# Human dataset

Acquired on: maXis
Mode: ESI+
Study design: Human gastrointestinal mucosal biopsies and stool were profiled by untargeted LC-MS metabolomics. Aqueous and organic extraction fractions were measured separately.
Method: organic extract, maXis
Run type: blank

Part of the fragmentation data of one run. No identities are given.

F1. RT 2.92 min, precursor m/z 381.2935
116.973  100; 141.020  100; 378.175  95; 114.089  93; 214.019  92; 133.063  89; 338.341  85; 131.091  84; 214.253  84; 153.089  82

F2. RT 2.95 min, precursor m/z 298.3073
298.305  100; 115.961  18; 95.085  14; 117.960  13; 166.820  12; 214.969  12; 128.062  12; 135.118  12; 171.117  11; 102.092  11

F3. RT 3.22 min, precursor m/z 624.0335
622.029  100; 540.004  16; 477.988  6; 558.016  6; 393.967  4; 475.993  4; 541.008  3; 455.989  3; 624.034  3; 331.952  2

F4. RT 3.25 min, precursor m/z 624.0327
622.029  100; 540.006  12; 477.988  6; 558.014  5; 475.993  3; 624.034  3; 393.971  2; 413.974  2; 455.987  2; 331.954  2

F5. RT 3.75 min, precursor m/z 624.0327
622.028  100; 540.005  13; 477.987  7; 558.016  4; 393.969  4; 475.992  3; 455.987  3; 624.032  3; 415.972  2; 413.976  2

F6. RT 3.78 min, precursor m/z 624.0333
622.029  100; 540.005  13; 477.987  6; 558.014  6; 393.969  5; 475.993  4; 624.034  3; 413.975  2; 455.986  2; 351.959  2

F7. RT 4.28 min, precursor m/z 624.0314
622.029  100; 540.005  12; 477.988  5; 558.014  4; 393.969  3; 475.991  3; 455.985  3; 415.971  2; 624.033  2; 331.952  2

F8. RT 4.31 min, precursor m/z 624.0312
622.029  100; 540.004  12; 477.989  5; 558.013  4; 393.970  4; 475.992  3; 455.986  3; 624.031  3; 413.974  2; 415.972  2

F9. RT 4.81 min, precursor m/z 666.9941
622.026  100; 540.007  13; 623.025  12; 551.746  7; 488.143  5; 457.985  5; 516.388  5; 524.770  5; 596.887  5; 477.977  5

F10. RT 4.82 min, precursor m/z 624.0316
622.029  100; 540.005  12; 477.988  5; 558.014  4; 393.968  3; 475.991  3; 455.985  2; 415.971  2; 624.031  2; 413.976  2

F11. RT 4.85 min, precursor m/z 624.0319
622.029  100; 540.004  13; 477.988  6; 558.014  5; 393.970  4; 475.992  3; 455.985  3; 331.952  2; 413.974  2; 415.972  2

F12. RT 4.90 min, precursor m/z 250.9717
115.960  100; 133.970  55; 116.961  25; 113.967  19; 114.962  17; 83.076  15; 203.937  14; 174.906  14; 184.962  12; 188.971  11

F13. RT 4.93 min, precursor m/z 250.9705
115.960  100; 133.970  32; 113.965  28; 185.931  14; 133.070  11; 181.915  10; 106.047  10; 226.956  9; 173.002  9; 141.963  9

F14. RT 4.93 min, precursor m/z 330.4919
190.871  100; 172.860  53; 218.870  31; 180.886  30; 200.867  29; 246.862  28; 282.881  27; 226.892  24; 208.882  20; 264.870  18

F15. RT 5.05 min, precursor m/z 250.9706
115.959  100; 133.970  28; 113.962  20; 130.976  18; 132.921  17; 188.911  14; 149.904  14; 116.991  13; 117.961  12; 172.921  12

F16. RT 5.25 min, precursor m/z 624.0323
622.029  100; 540.005  12; 477.987  5; 558.016  4; 393.969  3; 475.992  3; 455.984  3; 624.032  3; 331.952  2; 415.972  2

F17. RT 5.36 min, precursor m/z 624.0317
622.028  100; 540.005  11; 477.988  5; 558.014  4; 393.969  3; 475.991  3; 455.987  3; 624.031  2; 415.971  2; 413.975  2

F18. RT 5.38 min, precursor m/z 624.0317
622.028  100; 540.004  13; 477.988  5; 558.014  4; 475.992  3; 393.970  3; 455.986  3; 624.031  2; 413.975  2; 415.971  2

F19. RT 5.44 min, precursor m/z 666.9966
622.026  100; 623.031  20; 558.014  13; 602.027  10; 541.007  9; 478.013  9; 103.078  8; 426.955  8; 590.016  8; 624.164  8

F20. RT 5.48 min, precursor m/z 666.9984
622.023  100; 623.037  23; 475.993  12; 540.002  11; 558.012  9; 188.109  9; 357.076  8; 550.122  8; 376.933  8; 386.807  8

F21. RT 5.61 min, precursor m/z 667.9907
622.028  100; 623.034  21; 540.997  14; 602.009  12; 539.992  12; 575.835  11; 624.019  10; 467.944  9; 330.888  9; 530.775  9

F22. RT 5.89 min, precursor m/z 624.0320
622.029  100; 540.004  12; 477.987  5; 558.015  4; 393.969  3; 475.992  3; 455.986  3; 413.975  2; 624.034  2; 331.953  2

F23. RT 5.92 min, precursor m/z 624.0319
622.028  100; 540.005  12; 477.988  5; 558.015  4; 475.992  3; 393.970  3; 455.985  3; 415.971  2; 624.033  2; 331.952  2

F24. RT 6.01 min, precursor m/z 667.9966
622.024  100; 623.026  16; 539.995  12; 475.989  11; 535.995  11; 558.041  11; 441.823  10; 560.912  10; 194.133  10; 254.102  10

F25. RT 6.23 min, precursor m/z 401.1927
117.960  100; 115.965  98; 245.935  64; 247.937  54; 116.973  51; 131.976  50; 373.966  41; 229.924  37; 274.930  37; 119.955  34

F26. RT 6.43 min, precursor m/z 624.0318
622.029  100; 540.006  14; 477.990  5; 558.016  5; 475.993  4; 455.988  4; 393.970  3; 413.976  3; 624.032  2; 351.959  2

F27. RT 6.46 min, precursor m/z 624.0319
622.029  100; 540.005  11; 477.988  5; 558.014  3; 393.970  3; 475.993  2; 624.032  2; 331.952  2; 415.972  2; 455.986  2

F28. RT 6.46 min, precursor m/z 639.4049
639.405  100; 416.863  8; 601.077  8; 217.103  8; 575.020  8; 488.487  7; 140.976  7; 243.111  7; 543.458  7; 607.184  7

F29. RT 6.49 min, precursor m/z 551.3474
551.349  100; 301.137  13; 491.073  9; 243.112  9; 111.043  9; 262.904  9; 184.100  8; 277.209  8; 190.064  8; 311.928  8

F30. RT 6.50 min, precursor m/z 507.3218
507.322  100; 376.348  7; 462.803  7; 142.062  7; 313.760  6; 155.067  6; 203.052  6; 309.777  6; 271.144  6; 210.832  6

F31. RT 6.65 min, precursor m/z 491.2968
491.293  100; 263.239  10; 327.228  9; 194.038  9; 391.014  8; 130.997  8; 469.847  8; 148.972  8; 331.709  8; 176.031  8

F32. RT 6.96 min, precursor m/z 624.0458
622.041  100; 540.015  12; 477.997  6; 558.026  4; 455.997  3; 393.977  3; 624.044  3; 476.003  2; 413.984  2; 415.980  2

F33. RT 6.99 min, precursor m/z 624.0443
622.041  100; 540.016  13; 477.998  5; 558.026  4; 455.996  3; 393.975  3; 476.003  3; 413.984  3; 331.960  3; 415.979  2

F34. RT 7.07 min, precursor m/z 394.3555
394.355  100; 134.099  21; 184.078  8; 323.267  4; 159.001  4; 175.000  3; 135.103  3; 199.007  3; 325.276  3; 322.261  3

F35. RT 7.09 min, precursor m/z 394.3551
394.356  100; 134.100  21; 322.259  5; 323.264  5; 174.994  3; 159.000  3; 184.079  3; 264.277  2; 189.011  2; 313.169  2

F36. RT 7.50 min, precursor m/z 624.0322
622.029  100; 540.005  14; 477.987  6; 558.016  5; 393.970  4; 475.992  4; 413.974  3; 455.985  3; 331.951  3; 415.972  3

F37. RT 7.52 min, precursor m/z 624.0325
622.029  100; 540.005  13; 477.990  8; 558.017  6; 393.970  4; 455.986  4; 624.032  4; 475.992  3; 331.953  3; 413.974  3

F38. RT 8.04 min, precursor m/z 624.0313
622.029  100; 540.005  14; 477.988  6; 558.015  5; 393.969  4; 475.992  3; 455.986  3; 624.032  3; 413.975  3; 331.954  2

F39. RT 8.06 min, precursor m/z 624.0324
622.029  100; 540.005  13; 477.988  6; 558.015  5; 393.969  3; 475.993  3; 413.975  3; 624.033  2; 455.987  2; 415.971  2

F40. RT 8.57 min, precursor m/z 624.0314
622.029  100; 540.004  13; 477.987  5; 558.015  4; 475.992  3; 393.970  3; 455.985  3; 624.031  3; 331.953  2; 415.971  2

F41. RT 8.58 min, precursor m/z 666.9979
622.025  100; 623.031  13; 540.002  11; 558.000  10; 624.028  7; 393.962  6; 431.328  5; 503.301  5; 477.984  5; 502.000  5

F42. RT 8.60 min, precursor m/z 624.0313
622.029  100; 540.004  13; 477.987  4; 558.015  4; 393.968  3; 475.992  3; 455.986  3; 624.031  2; 413.975  2; 415.971  2

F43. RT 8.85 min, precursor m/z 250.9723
115.960  100; 133.971  28; 113.962  20; 114.964  17; 99.988  14; 116.960  14; 247.085  10; 158.909  9; 134.978  9; 132.908  8

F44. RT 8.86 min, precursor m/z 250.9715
115.960  100; 133.970  35; 151.982  17; 116.962  14; 169.918  12; 167.916  11; 158.977  10; 113.963  10; 110.956  9; 152.037  9

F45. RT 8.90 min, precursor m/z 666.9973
622.026  100; 623.032  23; 602.016  15; 477.992  12; 558.013  10; 416.290  9; 539.999  9; 487.806  7; 141.075  6; 540.122  6

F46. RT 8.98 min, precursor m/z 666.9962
622.027  100; 540.006  17; 623.032  14; 371.967  8; 475.995  7; 602.016  7; 558.020  7; 624.036  6; 353.965  5; 477.986  5

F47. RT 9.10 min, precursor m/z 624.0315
622.029  100; 540.005  13; 477.987  6; 558.015  5; 393.969  4; 475.992  3; 455.986  3; 624.033  2; 413.976  2; 331.952  2

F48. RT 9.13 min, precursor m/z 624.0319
622.029  100; 540.005  13; 477.988  5; 558.014  4; 475.992  3; 393.969  3; 455.985  2; 413.975  2; 624.030  2; 541.006  2

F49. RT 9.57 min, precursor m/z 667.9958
622.025  100; 539.999  18; 622.084  16; 292.935  13; 558.016  13; 623.030  13; 477.994  11; 213.088  9; 384.013  9; 618.714  9

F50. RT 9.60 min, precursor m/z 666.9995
622.025  100; 511.787  13; 458.890  10; 623.024  10; 243.936  10; 462.820  10; 484.764  10; 178.101  9; 251.949  9; 414.257  9

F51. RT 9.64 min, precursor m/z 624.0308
622.029  100; 540.005  14; 477.987  5; 558.014  4; 393.970  4; 475.993  3; 455.987  3; 331.953  2; 413.975  2; 624.033  2

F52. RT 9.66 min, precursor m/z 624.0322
622.028  100; 540.005  12; 477.988  5; 558.015  5; 475.993  4; 393.969  3; 455.987  3; 413.976  2; 331.953  2; 624.032  2

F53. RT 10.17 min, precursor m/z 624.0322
622.029  100; 540.005  13; 477.988  5; 558.015  5; 475.992  4; 624.032  3; 455.986  3; 393.971  3; 413.973  3; 415.972  2

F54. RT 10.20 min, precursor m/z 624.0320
622.029  100; 540.005  14; 477.988  5; 558.015  5; 393.970  4; 455.985  4; 475.993  3; 413.976  3; 415.973  3; 624.035  2

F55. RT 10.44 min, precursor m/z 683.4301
683.430  100; 622.028  14; 239.939  9; 144.011  8; 331.839  8; 598.574  7; 480.864  7; 209.077  7; 352.250  7; 383.753  7

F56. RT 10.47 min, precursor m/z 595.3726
595.372  100; 178.987  10; 153.133  10; 423.168  10; 293.204  9; 326.007  9; 313.000  9; 352.852  9; 454.819  8; 165.804  8

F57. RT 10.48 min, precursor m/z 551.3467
551.347  100; 277.210  12; 364.249  9; 439.424  8; 444.740  8; 411.968  8; 114.093  7; 355.894  7; 275.069  7; 163.971  7

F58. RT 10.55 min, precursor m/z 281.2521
149.026  100; 150.031  29; 121.033  14; 121.103  14; 151.027  13; 149.135  13; 193.160  12; 134.105  11; 92.058  11; 279.105  10

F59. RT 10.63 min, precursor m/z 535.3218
535.321  100; 155.027  13; 142.994  12; 268.936  10; 192.999  10; 289.130  9; 295.975  9; 533.405  8; 280.909  8; 172.000  8

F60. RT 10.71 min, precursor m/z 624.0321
622.028  100; 540.003  15; 477.987  5; 558.015  5; 393.971  3; 475.992  3; 455.986  2; 624.033  2; 331.952  2; 351.957  2

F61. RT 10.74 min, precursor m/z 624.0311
622.028  100; 540.003  12; 477.987  4; 624.030  4; 558.016  3; 393.968  3; 475.991  3; 455.985  3; 415.970  2; 413.975  2

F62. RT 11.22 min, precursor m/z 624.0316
622.029  100; 540.005  15; 477.990  6; 558.015  5; 393.971  4; 455.987  4; 624.034  4; 475.994  3; 331.953  3; 415.970  3

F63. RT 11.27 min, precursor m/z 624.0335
622.029  100; 540.005  15; 558.015  5; 477.986  5; 393.970  4; 475.993  4; 413.974  3; 455.987  3; 331.953  2; 541.009  2

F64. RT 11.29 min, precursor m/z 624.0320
622.029  100; 540.005  16; 477.987  6; 558.017  5; 393.969  4; 455.988  4; 624.030  3; 475.992  3; 413.975  3; 331.954  2

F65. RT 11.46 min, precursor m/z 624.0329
622.029  100; 540.006  15; 477.989  6; 455.986  5; 475.992  4; 624.032  4; 393.970  4; 558.015  4; 415.971  3; 413.977  3

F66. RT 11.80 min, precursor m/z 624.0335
622.029  100; 540.005  12; 477.989  6; 558.016  4; 475.992  4; 624.032  3; 455.986  3; 393.968  3; 413.975  3; 331.953  2

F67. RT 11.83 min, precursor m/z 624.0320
622.029  100; 540.005  13; 477.988  6; 558.015  6; 393.970  3; 455.987  3; 415.971  3; 475.993  3; 413.976  3; 624.033  2

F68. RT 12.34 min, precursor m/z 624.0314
622.028  100; 540.004  12; 477.987  6; 558.014  5; 455.985  4; 393.970  4; 475.992  3; 415.971  2; 624.031  2; 413.976  2

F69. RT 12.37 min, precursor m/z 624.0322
622.029  100; 540.005  11; 477.988  4; 558.015  4; 393.970  3; 475.992  2; 455.987  2; 624.031  2; 415.971  2; 413.976  2

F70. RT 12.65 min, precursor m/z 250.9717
115.960  100; 133.969  40; 116.960  19; 167.920  18; 188.906  16; 113.960  12; 66.000  12; 97.990  11; 161.170  10; 210.228  10

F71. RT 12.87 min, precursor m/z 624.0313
622.028  100; 540.004  13; 477.987  5; 558.015  4; 475.991  3; 393.969  3; 455.986  3; 624.032  2; 413.975  2; 331.953  2

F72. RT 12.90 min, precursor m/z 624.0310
622.028  100; 540.004  12; 477.988  5; 558.014  4; 475.993  3; 393.969  3; 455.986  3; 624.032  2; 415.970  2; 413.977  2

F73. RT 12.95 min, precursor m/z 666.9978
622.024  100; 623.029  17; 624.033  10; 477.979  8; 602.022  8; 540.012  7; 558.020  6; 455.986  6; 125.994  5; 520.002  5

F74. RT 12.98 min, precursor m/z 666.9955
622.027  100; 540.006  17; 623.030  14; 475.996  7; 413.973  7; 429.229  6; 520.003  6; 607.261  6; 624.033  5; 496.887  5

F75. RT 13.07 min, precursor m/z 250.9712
115.960  100; 133.969  27; 113.964  25; 116.961  15; 136.902  12; 118.962  11; 184.036  10; 191.890  10; 226.905  10; 126.976  10

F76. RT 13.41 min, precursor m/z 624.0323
622.029  100; 540.005  12; 477.988  5; 558.014  4; 393.969  3; 455.987  3; 475.992  3; 331.954  2; 624.032  2; 415.972  2

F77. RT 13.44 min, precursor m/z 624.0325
622.029  100; 540.005  12; 477.987  5; 558.014  3; 393.969  3; 475.992  3; 455.985  3; 624.031  2; 415.971  2; 541.006  2

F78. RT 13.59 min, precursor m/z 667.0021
622.027  100; 558.008  19; 539.995  16; 602.016  15; 364.681  11; 311.885  10; 351.962  9; 138.984  9; 564.822  9; 581.865  9

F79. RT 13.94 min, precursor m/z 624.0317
622.029  100; 540.005  14; 477.989  6; 558.015  4; 475.993  4; 393.970  4; 455.987  3; 624.033  2; 415.972  2; 413.976  2

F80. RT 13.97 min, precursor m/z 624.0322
622.029  100; 540.005  13; 477.987  6; 558.015  4; 475.992  4; 393.969  4; 455.987  3; 415.971  2; 331.953  2; 413.976  2

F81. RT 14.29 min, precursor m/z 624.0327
622.029  100; 540.005  14; 558.016  5; 477.988  5; 393.970  4; 475.994  3; 455.986  3; 413.976  2; 624.032  2; 541.008  2

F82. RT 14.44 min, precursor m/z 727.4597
727.456  100; 144.082  12; 493.133  12; 315.187  11; 597.942  11; 198.029  10; 292.235  10; 415.119  9; 242.003  9; 510.624  9

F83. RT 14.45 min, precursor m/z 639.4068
639.405  100; 492.290  7; 478.295  6; 553.295  6; 336.254  5; 467.205  5; 567.774  5; 133.087  5; 623.306  5; 184.083  5

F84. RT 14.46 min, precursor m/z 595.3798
595.381  100; 200.100  6; 199.026  4; 133.093  4; 314.218  4; 302.041  4; 494.931  4; 469.253  3; 202.033  3; 319.223  3

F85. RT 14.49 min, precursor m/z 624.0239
622.021  100; 539.998  13; 477.983  5; 558.008  5; 475.987  3; 624.025  3; 393.965  3; 455.983  3; 415.965  2; 413.971  2

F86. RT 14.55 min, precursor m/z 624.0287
622.025  100; 540.002  14; 477.985  6; 558.013  4; 393.966  4; 475.989  3; 455.984  3; 624.028  3; 415.968  2; 541.005  2

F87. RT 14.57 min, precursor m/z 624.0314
622.028  100; 540.005  13; 477.988  5; 558.014  5; 393.969  4; 475.992  3; 455.985  3; 624.030  3; 413.976  2; 415.971  2

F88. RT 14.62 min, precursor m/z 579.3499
579.349  100; 294.847  13; 147.119  13; 240.910  13; 493.230  13; 363.199  12; 418.260  12; 495.099  12; 121.099  12; 375.180  12

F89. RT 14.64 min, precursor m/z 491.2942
491.290  100; 351.246  14; 330.872  13; 169.044  11; 221.109  11; 147.075  10; 301.135  10; 303.056  10; 381.740  10; 489.293  10

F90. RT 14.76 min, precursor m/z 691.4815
691.483  100; 184.887  15; 216.093  14; 339.156  14; 118.080  13; 403.707  13; 286.809  12; 270.077  12; 414.210  12; 341.169  12

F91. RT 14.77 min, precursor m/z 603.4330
603.433  100; 505.664  8; 301.132  8; 226.917  8; 558.018  7; 301.191  7; 263.135  7; 184.071  7; 224.123  7; 302.137  7

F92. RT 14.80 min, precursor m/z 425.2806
425.279  100; 143.959  13; 170.991  13; 259.079  13; 359.213  12; 151.012  11; 174.986  11; 293.194  10; 118.983  9; 156.996  9

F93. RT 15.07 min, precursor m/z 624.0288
622.025  100; 540.003  13; 477.988  6; 558.012  5; 393.969  3; 475.990  3; 455.984  3; 331.952  2; 541.008  2; 413.972  2

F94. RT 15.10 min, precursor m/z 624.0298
622.026  100; 540.004  15; 477.986  6; 558.013  5; 475.991  4; 393.969  4; 413.972  3; 624.029  3; 331.952  2; 455.985  2

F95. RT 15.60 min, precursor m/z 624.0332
622.029  100; 540.005  14; 477.989  7; 558.014  5; 475.992  5; 393.969  4; 455.988  3; 413.977  3; 624.031  3; 457.981  2

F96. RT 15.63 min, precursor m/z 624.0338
622.029  100; 540.004  13; 477.988  6; 558.016  4; 475.993  4; 393.970  3; 624.031  3; 415.972  2; 455.986  2; 413.977  2

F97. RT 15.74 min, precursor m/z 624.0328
622.029  100; 540.005  14; 477.987  6; 558.015  5; 393.970  4; 475.993  3; 331.951  3; 413.977  3; 624.034  3; 455.985  2

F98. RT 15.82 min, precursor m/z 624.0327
622.029  100; 540.005  13; 477.989  5; 558.015  5; 393.970  4; 455.986  4; 475.991  4; 413.974  3; 624.033  3; 331.955  2

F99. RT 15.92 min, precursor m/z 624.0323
622.029  100; 540.004  13; 477.988  6; 558.014  5; 455.986  3; 475.994  3; 393.971  3; 413.976  3; 415.971  2; 624.032  2

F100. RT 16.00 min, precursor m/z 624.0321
622.029  100; 540.005  13; 477.988  5; 558.016  5; 475.993  3; 393.969  3; 455.986  3; 624.033  3; 415.970  2; 413.974  2
